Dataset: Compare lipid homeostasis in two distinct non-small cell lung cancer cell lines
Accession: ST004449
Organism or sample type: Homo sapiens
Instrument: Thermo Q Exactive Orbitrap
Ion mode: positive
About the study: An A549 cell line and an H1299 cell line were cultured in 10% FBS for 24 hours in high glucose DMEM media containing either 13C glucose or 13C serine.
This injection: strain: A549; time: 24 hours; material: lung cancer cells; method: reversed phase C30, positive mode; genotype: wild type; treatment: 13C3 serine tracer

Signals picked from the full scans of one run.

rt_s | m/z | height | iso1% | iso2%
1394 | 763.7040 | 1.8e5 | - | -
1394 | 273.0966 | 1.6e5 | - | -
1395 | 1066.8393 | 3.2e5 | - | -
1395 | 695.6933 | 1.5e5 | - | -
1395 | 782.7243 | 3.5e5 | 77 | 66
1395 | 433.3431 | 1.4e5 | - | -
1396 | 836.7698 | 4.8e5 | - | -
1396 | 834.7553 | 4.8e5 | 59 | -
1396 | 811.7569 | 2.5e5 | - | -
1396 | 674.6195 | 1.9e5 | - | -
1396 | 1071.8535 | 1.8e5 | - | -
1396 | 705.6611 | 1.7e5 | - | -
1397 | 1092.8627 | 3.3e5 | 70 | -
1397 | 1090.8537 | 3.1e5 | - | -
1397 | 863.7891 | 2.5e5 | - | -
1397 | 830.7704 | 2.0e5 | - | -
1397 | 757.6973 | 1.9e5 | - | -
1397 | 1067.8393 | 1.9e5 | - | -
1397 | 905.6971 | 1.4e5 | - | -
1398 | 269.2585 | 2.5e5 | - | -
1398 | 519.4051 | 2.4e5 | - | -
1398 | 791.7344 | 2.2e5 | - | -
1398 | 651.6667 | 2.1e5 | - | -
1398 | 941.8543 | 1.9e5 | - | -
1398 | 444.2800 | 1.8e5 | - | -
1398 | 697.5884 | 1.5e5 | - | -
1398 | 331.2164 | 1.5e5 | - | -
1398 | 443.1828 | 1.5e5 | - | -
1399 | 548.4264 | 3.0e5 | - | -
1399 | 860.7702 | 2.2e5 | - | -
1400 | 664.5105 | 1.8e5 | - | -
1401 | 996.9454 | 1.7e5 | - | -
1401 | 910.7619 | 1.6e5 | - | -
1401 | 953.8897 | 1.6e5 | - | -
1401 | 956.8036 | 2.1e5 | 91 | 107
1401 | 694.4961 | 2.0e5 | - | -
1402 | 781.6917 | 2.1e5 | - | -
1402 | 1057.9674 | 2.1e5 | - | -
1402 | 635.4887 | 1.7e5 | 108 | -
1403 | 405.2267 | 1.6e5 | - | -
1403 | 260.1568 | 1.4e5 | - | -
1403 | 367.2687 | 1.4e5 | - | -
1404 | 709.6121 | 2.1e5 | - | -
1406 | 1021.8346 | 3.8e5 | - | -
1406 | 695.6430 | 2.1e5 | - | -
1406 | 427.2091 | 1.6e5 | - | -
1407 | 977.8360 | 2.5e5 | - | -
1407 | 760.7201 | 2.2e5 | - | -
1407 | 773.6924 | 1.8e5 | - | -
1407 | 542.3379 | 1.8e5 | - | -
1407 | 479.3195 | 1.7e5 | - | -
1407 | 801.7268 | 1.7e5 | - | -
1407 | 964.8340 | 1.4e5 | - | -
1408 | 878.8083 | 4.6e5 | - | -
1408 | 551.2405 | 1.7e5 | - | -
1408 | 1000.8727 | 1.7e5 | - | -
1408 | 439.2309 | 1.4e5 | - | -
1409 | 972.7536 | 1.9e5 | 92 | -
1409 | 281.2472 | 1.8e5 | - | -
1409 | 587.5150 | 1.5e5 | - | -
1409 | 433.2777 | 1.4e5 | - | -
1410 | 829.7982 | 4.0e5 | 65 | -
1410 | 857.8298 | 3.3e5 | - | -
1410 | 970.8885 | 3.2e5 | - | -
1410 | 1072.8651 | 3.0e5 | - | -
1410 | 1074.8757 | 2.5e5 | - | -
1410 | 853.7253 | 2.3e5 | - | -
1410 | 854.7287 | 2.1e5 | - | -
1410 | 674.5911 | 2.0e5 | - | -
1410 | 1057.9677 | 1.8e5 | - | -
1410 | 275.1639 | 1.6e5 | - | -
1411 | 847.6548 | 2.2e5 | - | -
1411 | 705.6603 | 1.6e5 | - | -
1412 | 815.7781 | 1.5e5 | - | -
1413 | 827.7095 | 2.8e5 | 69 | -
1413 | 843.6831 | 2.0e5 | - | -
1413 | 210.2044 | 2.0e5 | - | -
1413 | 679.6701 | 1.9e5 | - | -
1413 | 527.3188 | 1.4e5 | - | -
1413 | 679.5751 | 2.5e5 | - | -
1413 | 1073.8689 | 2.2e5 | - | -
1413 | 743.7199 | 2.1e5 | - | -
1413 | 974.7649 | 1.9e5 | - | -
1414 | 1018.8199 | 4.4e5 | 77 | -
1414 | 1020.8324 | 3.9e5 | - | -
1414 | 888.8011 | 2.5e5 | - | -
1414 | 726.6853 | 2.3e5 | - | -
1414 | 789.6129 | 1.6e5 | - | -
1414 | 919.8791 | 1.5e5 | - | -
1416 | 799.7394 | 2.5e5 | - | -
1416 | 802.7010 | 2.2e5 | - | -
1416 | 735.6704 | 1.9e5 | - | -
1416 | 695.6937 | 1.8e5 | - | -
1416 | 490.3841 | 1.7e5 | - | -
1416 | 441.2974 | 1.6e5 | - | -
1416 | 763.7035 | 1.5e5 | - | -
1417 | 920.7224 | 3.9e5 | 70 | -
1417 | 695.6433 | 2.2e5 | - | -
1417 | 1049.8622 | 1.9e5 | - | -
1418 | 1001.7902 | 2.8e5 | - | -
